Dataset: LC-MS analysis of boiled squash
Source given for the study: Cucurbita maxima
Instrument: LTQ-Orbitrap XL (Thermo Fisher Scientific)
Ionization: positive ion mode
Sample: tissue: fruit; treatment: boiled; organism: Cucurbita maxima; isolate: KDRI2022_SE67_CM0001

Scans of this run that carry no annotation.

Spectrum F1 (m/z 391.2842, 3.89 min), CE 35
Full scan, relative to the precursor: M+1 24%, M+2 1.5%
148.9853 999
167.0641 188
279.1013 172
373.4273 11
345.0270 10

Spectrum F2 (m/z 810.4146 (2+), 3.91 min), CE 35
736.3687 999
737.0682 743
679.8377 488
680.5687 422
1164.4452 303
666.0991 218
722.6523 207
1165.5406 181
787.8801 178
793.5622 130
1221.5039 128
1065.4142 128
788.6431 119
1222.4678 84

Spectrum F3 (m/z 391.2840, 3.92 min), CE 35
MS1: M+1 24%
148.9975 999
167.0793 317
278.9300 235
260.2109 61
373.1120 15
260.8251 10

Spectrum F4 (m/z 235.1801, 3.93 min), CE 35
86.0193 999
87.1151 50

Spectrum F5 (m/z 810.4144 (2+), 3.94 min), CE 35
736.3476 999
737.0457 774
679.8489 520
680.6008 400
1164.4675 287
722.6110 237
666.0825 225
1165.5043 184
787.7783 148
1221.4733 141
788.7022 138
1065.4321 120
793.0569 87
1222.4951 81

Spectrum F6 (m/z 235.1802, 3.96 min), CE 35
86.0415 999
87.1586 45

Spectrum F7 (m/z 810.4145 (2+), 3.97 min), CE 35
737.0092 999
736.2919 960
679.7983 608
680.5146 486
1164.4294 349
787.8892 188
1165.4626 182
788.5466 179
665.8001 159
723.0497 139
1065.4594 138
666.5937 135
722.4315 132
1221.4778 128

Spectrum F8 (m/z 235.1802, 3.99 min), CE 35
86.0610 999
87.0330 55

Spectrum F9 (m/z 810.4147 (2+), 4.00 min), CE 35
736.5540 999
680.0447 557
1164.4688 190
722.6120 144
788.5340 109
737.4785 105
1165.4557 104
1065.3662 103
787.7905 93
665.8370 91
1221.5087 81
793.1646 79
666.5557 74
681.0611 62

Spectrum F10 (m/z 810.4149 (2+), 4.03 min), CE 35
736.3016 999
737.0656 794
679.8351 543
680.4373 299
1164.5078 289
788.0801 273
722.6302 214
1165.5363 171
1221.5046 138
1065.4241 129
665.8283 127
793.6122 116
666.5693 109
681.0392 98

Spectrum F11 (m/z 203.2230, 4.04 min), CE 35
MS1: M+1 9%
132.1419 999
186.1834 762
112.0883 580
115.1096 449
129.1593 381
72.0706 107
98.1122 84
75.0655 11
169.1830 10

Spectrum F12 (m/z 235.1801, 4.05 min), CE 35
86.0312 999
87.0469 49

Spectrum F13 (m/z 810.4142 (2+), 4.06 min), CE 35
736.5768 999
679.9948 471
1164.5088 192
788.0555 128
722.6361 127
737.4933 107
1165.5173 83
665.8588 82
1065.4590 75
1221.4232 74
666.5549 73
793.0691 70
680.8344 68
727.5986 51

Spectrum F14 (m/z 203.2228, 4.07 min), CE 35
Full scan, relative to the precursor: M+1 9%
132.1147 999
186.1629 771
112.0427 578
115.0688 440
129.0827 376
72.0169 123
98.0324 79
139.0852 17
169.2037 11

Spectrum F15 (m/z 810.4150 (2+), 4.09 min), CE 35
736.5500 999
679.8238 354
680.5070 240
1164.4042 194
788.0499 172
666.1158 132
737.5145 122
1165.4633 122
1065.4287 92
1221.5125 87
722.3828 77
723.0623 75
1222.6163 63
793.1003 62

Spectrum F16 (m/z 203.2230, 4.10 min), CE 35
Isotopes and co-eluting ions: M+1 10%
132.1012 999
186.1741 758
112.0764 566
115.0794 448
129.1225 373
72.0871 133
98.0331 80

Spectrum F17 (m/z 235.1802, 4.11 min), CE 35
86.0626 999
87.0833 44

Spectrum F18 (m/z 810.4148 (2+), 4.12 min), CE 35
736.3719 999
737.0369 739
679.7643 485
680.4163 342
1164.5007 333
787.9084 161
1165.5225 158
1065.4620 147
1221.5587 146
665.9244 136
723.0691 132
788.5632 132
722.3818 125
666.6286 120

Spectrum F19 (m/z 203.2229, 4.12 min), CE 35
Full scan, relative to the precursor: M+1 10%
132.1020 999
186.1705 772
112.0886 576
115.1005 463
129.1148 369
72.0854 134
98.0928 80
139.1601 18

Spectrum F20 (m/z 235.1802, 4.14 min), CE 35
86.0457 999
87.1493 52

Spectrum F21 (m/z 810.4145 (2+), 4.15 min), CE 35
736.3693 999
737.0548 805
679.7661 531
680.4025 400
1164.4758 274
722.6512 209
788.5484 179
665.9368 178
1165.4823 176
1221.4825 169
787.8257 168
793.1199 139
1065.3221 131
681.0396 123

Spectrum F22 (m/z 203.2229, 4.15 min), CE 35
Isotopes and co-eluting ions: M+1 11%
132.1064 999
186.1626 818
112.0778 565
115.1162 457
129.1033 367
72.0530 127
98.0863 90

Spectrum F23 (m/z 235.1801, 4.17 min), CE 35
86.0146 999
87.1349 48

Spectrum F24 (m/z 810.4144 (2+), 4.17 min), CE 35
736.5753 999
680.4824 288
679.7688 280
1164.4612 200
788.1246 171
722.5728 136
737.4652 134
1165.4688 116
1065.3538 89
1221.4751 87
665.8802 85
666.5305 70
1222.4792 57
1066.4280 55

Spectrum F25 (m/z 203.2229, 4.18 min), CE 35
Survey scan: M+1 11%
132.1470 999
186.2067 765
112.0749 566
115.0813 460
129.1274 376
98.0088 85
139.1264 20
169.1996 12

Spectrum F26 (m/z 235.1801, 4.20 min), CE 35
86.0542 999
87.1492 45

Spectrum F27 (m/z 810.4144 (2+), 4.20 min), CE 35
736.2697 999
680.0389 863
737.0072 784
1164.4669 318
666.0270 208
1165.4766 179
787.8287 164
723.0762 149
1065.4391 144
1221.4279 130
788.5645 124
680.9832 124
722.3387 119
793.5929 106

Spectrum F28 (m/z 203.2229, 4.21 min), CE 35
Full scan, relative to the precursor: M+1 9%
132.1051 999
186.1718 825
112.0516 606
115.0852 475
129.0974 394
72.0275 134
98.1238 85
139.0955 21
169.1406 11

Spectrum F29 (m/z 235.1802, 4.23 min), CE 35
86.0410 999
87.1287 56

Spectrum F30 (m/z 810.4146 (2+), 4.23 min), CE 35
736.4108 999
737.0495 871
679.7500 512
680.5745 434
1164.5356 362
788.0924 250
722.6600 219
1165.6177 176
1065.4257 157
665.8420 155
1221.5840 128
666.5601 127
793.2133 108
1222.5547 71

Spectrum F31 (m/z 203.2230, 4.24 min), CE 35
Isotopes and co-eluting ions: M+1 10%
132.1309 999
186.1403 785
112.0866 558
115.1084 460
129.1095 383
72.0193 142
98.0390 87
139.1522 27

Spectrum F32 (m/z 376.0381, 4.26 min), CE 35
307.9330 999
308.9382 74

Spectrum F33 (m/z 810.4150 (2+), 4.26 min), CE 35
736.5523 999
680.4859 322
679.8236 283
1164.5372 174
788.0632 167
737.4294 146
666.0588 137
1165.5394 106
722.4373 90
793.6717 83
1221.4669 80
1065.4390 78
723.1046 68
1222.5327 60

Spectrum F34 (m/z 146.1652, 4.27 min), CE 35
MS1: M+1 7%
129.1008 999
72.0312 598
75.0513 263
112.0769 188
58.0606 40
136.8432 27

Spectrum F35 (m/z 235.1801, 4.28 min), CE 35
86.0403 999
87.0496 59

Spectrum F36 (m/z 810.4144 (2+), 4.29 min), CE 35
736.3216 999
737.0585 800
679.7495 447
680.4949 435
1164.4111 280
722.7061 222
787.7929 165
1165.4573 163
665.8672 133
666.5300 124
1065.4482 118
788.6137 117
1221.4719 115
793.2023 115

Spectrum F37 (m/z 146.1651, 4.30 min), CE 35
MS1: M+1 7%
129.0711 999
72.0538 629
75.0315 257
112.1091 206
58.0276 47
136.9095 30

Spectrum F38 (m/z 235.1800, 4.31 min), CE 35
86.0365 999
87.1302 51

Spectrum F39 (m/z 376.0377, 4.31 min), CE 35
307.9538 999
309.0265 43

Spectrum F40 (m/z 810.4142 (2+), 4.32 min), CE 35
736.2818 999
736.9996 905
679.7641 499
680.5474 461
1164.4673 274
666.0655 249
722.6327 212
1165.5083 192
788.7070 165
787.8541 153
1221.5339 127
1065.4751 126
793.4649 116
1222.4836 92

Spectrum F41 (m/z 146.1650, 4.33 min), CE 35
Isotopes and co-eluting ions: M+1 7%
129.0976 999
72.0314 604
75.0236 265
112.0734 190
58.0386 39
136.8173 28

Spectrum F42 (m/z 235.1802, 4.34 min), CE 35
86.0603 999
87.1674 53

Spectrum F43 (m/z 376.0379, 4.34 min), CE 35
307.9214 999
308.9659 54

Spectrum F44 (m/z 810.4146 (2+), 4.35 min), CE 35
736.5803 999
679.8339 356
680.5439 236
1164.5027 190
722.6468 163
788.1094 141
737.5145 128
1165.4559 109
1065.4624 89
665.9096 86
1221.4756 83
666.6323 75
793.5969 70
1222.5093 57

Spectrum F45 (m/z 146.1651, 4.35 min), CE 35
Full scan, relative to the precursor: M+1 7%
129.1164 999
72.0332 639
75.0105 264
130.1663 54
127.0046 43
57.9942 40
103.9815 35
99.0094 16
114.9999 15
84.1068 12
106.0472 11

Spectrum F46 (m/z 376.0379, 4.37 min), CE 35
307.9641 999
308.9501 83

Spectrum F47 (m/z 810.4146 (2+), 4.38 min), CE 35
736.5482 999
680.0009 559
788.0394 193
1164.5865 186
737.4874 157
722.5587 153
1165.5159 117
665.8346 97
1221.4509 85
666.5720 85
1065.4282 82
681.1042 80
1222.5199 70
793.1132 57

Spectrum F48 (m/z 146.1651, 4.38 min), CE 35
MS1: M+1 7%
129.0876 999
72.0636 611
75.0380 256
112.1193 204
58.0095 44
128.1452 28

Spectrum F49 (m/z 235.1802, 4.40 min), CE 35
86.0352 999
87.1289 48

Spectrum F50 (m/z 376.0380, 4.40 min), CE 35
307.9698 999
309.0738 40

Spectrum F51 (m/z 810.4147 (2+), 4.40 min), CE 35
736.3708 999
680.0557 835
737.0502 811
1164.5286 308
666.0565 220
1165.4465 170
787.8366 155
788.5963 149
1221.4365 136
722.3904 134
1065.4336 129
793.2061 109
723.0446 109
681.0311 100

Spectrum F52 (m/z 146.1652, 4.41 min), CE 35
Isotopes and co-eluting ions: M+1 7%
129.0628 999
72.0533 605
75.0249 255
112.0425 178

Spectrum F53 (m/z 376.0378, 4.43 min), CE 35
307.9425 999
308.9591 37

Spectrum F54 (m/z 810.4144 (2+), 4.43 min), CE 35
736.3558 999
737.0720 680
679.8110 500
680.4463 391
1164.5038 275
666.0488 220
1165.5072 205
788.5338 154
787.7841 125
1065.4092 122
1221.5748 121
722.3895 114
723.0484 107
793.5649 87

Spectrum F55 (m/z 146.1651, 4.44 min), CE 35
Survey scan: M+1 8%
129.0855 999
72.0213 645
75.0226 247
112.0848 201
58.0419 44
127.9506 31

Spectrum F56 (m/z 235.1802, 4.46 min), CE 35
86.0044 999
87.0772 50

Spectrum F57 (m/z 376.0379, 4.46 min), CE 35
307.9206 999
308.9686 37

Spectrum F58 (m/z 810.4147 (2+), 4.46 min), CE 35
736.3063 999
736.9716 937
680.5443 511
679.7667 490
1164.4869 311
722.5947 255
787.9030 171
1165.4617 153
1221.5055 145
788.5302 144
665.7884 141
1065.4366 139
666.4854 125
1222.5209 101

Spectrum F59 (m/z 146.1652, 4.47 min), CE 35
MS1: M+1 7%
129.0540 999
72.0617 584
75.0546 254
112.0584 189
58.0238 47
136.8384 33

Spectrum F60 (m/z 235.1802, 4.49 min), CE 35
86.0484 999
87.1304 51
